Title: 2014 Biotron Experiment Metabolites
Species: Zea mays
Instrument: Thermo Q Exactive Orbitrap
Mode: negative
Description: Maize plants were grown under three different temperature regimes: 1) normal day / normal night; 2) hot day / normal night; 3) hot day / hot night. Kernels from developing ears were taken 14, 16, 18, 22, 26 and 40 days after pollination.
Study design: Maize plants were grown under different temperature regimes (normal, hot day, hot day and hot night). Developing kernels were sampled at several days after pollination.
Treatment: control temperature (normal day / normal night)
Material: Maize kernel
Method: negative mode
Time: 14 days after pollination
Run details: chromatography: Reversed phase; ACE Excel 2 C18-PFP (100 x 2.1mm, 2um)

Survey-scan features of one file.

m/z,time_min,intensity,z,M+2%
685.093,3.81,8.9e4,-,-
127.004,3.88,4.3e4,-,-
112.982,3.91,6.3e4,-,-
111.009,3.96,7.8e4,-,-
75.008,3.98,1.8e5,-,-
111.009,4.02,6.5e4,-,-
78.958,4.04,4.2e4,-,-
111.009,4.06,6.0e4,-,-
111.009,4.08,6.4e4,-,-
91.013,4.08,4.2e4,-,-
112.982,4.09,6.0e4,-,-
111.009,4.12,6.4e4,-,-
191.056,4.16,4.5e4,-,-
198.918,4.19,6.8e4,-,-
306.076,4.19,6.1e4,-,-
611.145,4.20,6.8e4,-,-
117.056,4.20,2.6e5,-,-
112.972,4.20,4.5e4,-,-
88.979,4.20,4.3e4,-,-
139.003,4.23,5.0e4,-,-
185.043,4.25,8.6e4,-,-
260.023,4.25,5.7e4,-,-
129.019,4.35,1.1e5,-,-
75.008,4.36,1.6e5,-,-
111.009,4.38,6.8e4,-,-
174.934,4.39,5.5e4,-,-
189.889,4.39,8.7e4,-,-
139.003,4.39,5.0e4,-,-
429.125,4.42,6.6e4,-,-
144.942,4.45,7.4e4,-,-
124.983,4.46,4.3e4,-,-
173.937,4.48,4.5e4,-,-
75.008,4.48,1.7e5,-,-
318.829,4.48,6.9e4,-,-
334.911,4.49,1.1e5,-,-
128.947,4.49,4.3e4,-,-
196.941,4.51,1.2e5,-,-
328.894,4.51,4.4e4,-,-
170.941,4.55,2.0e5,-,-
248.918,4.58,1.0e5,-,-
171.941,4.60,7.0e4,-,-
112.982,4.60,6.3e4,-,-
199.936,4.64,8.0e4,-,-
111.009,4.64,6.8e4,-,-
204.088,4.64,5.1e4,-,-
139.003,4.67,4.8e4,-,-
146.961,4.70,1.9e5,-,-
246.945,4.71,2.2e5,-,-
224.963,4.71,1.7e5,-,-
111.008,4.73,6.5e4,-,-
308.915,4.73,1.1e5,-,-
186.965,4.73,8.0e4,-,-
256.900,4.75,5.2e4,-,-
144.923,4.75,4.5e4,-,-
112.982,4.76,6.0e4,-,-
314.932,4.76,9.3e4,-,-
129.019,4.77,8.4e4,-,-
111.009,4.77,6.6e4,-,-
240.928,4.78,1.7e5,-,-
418.902,4.78,5.1e4,-,-
204.902,4.84,4.5e4,-,-
84.990,4.84,1.6e5,-,-
88.997,4.85,4.7e4,-,-
408.144,4.87,5.9e4,-,-
131.035,4.88,4.6e5,1,-
199.022,4.88,7.4e4,-,-
221.004,4.88,5.0e4,-,-
200.933,4.90,9.2e4,-,-
111.009,4.90,6.8e4,-,-
152.958,4.91,1.1e5,-,-
139.003,4.91,4.5e4,-,-
170.921,4.94,7.4e4,-,-
111.008,4.97,5.9e4,-,-
111.009,4.98,5.9e4,-,-
139.003,4.99,4.6e4,-,-
228.960,5.04,1.3e5,-,-
262.935,5.04,1.2e5,-,-
240.910,5.04,5.5e4,-,-
218.946,5.04,2.2e5,1,-
188.912,5.04,1.6e5,-,-
117.056,5.04,7.5e4,-,-
376.902,5.04,5.4e4,-,-
111.009,5.04,5.3e4,-,-
90.992,5.07,8.8e4,-,-
100.004,5.08,1.1e5,-,-
146.947,5.08,9.2e4,-,-
88.997,5.09,5.0e4,-,-
222.920,5.09,5.5e4,-,-
150.963,5.10,5.3e4,-,-
112.982,5.12,5.4e4,-,-
284.917,5.12,5.0e4,-,-
196.921,5.12,1.4e5,-,-
268.952,5.12,8.9e4,-,-
290.935,5.12,7.3e4,-,-
111.009,5.13,6.0e4,-,-
75.008,5.13,1.8e5,-,-
312.942,5.15,2.3e5,-,-
232.902,5.15,7.6e4,-,-
128.980,5.15,6.9e4,-,-
90.993,5.16,6.5e4,-,-
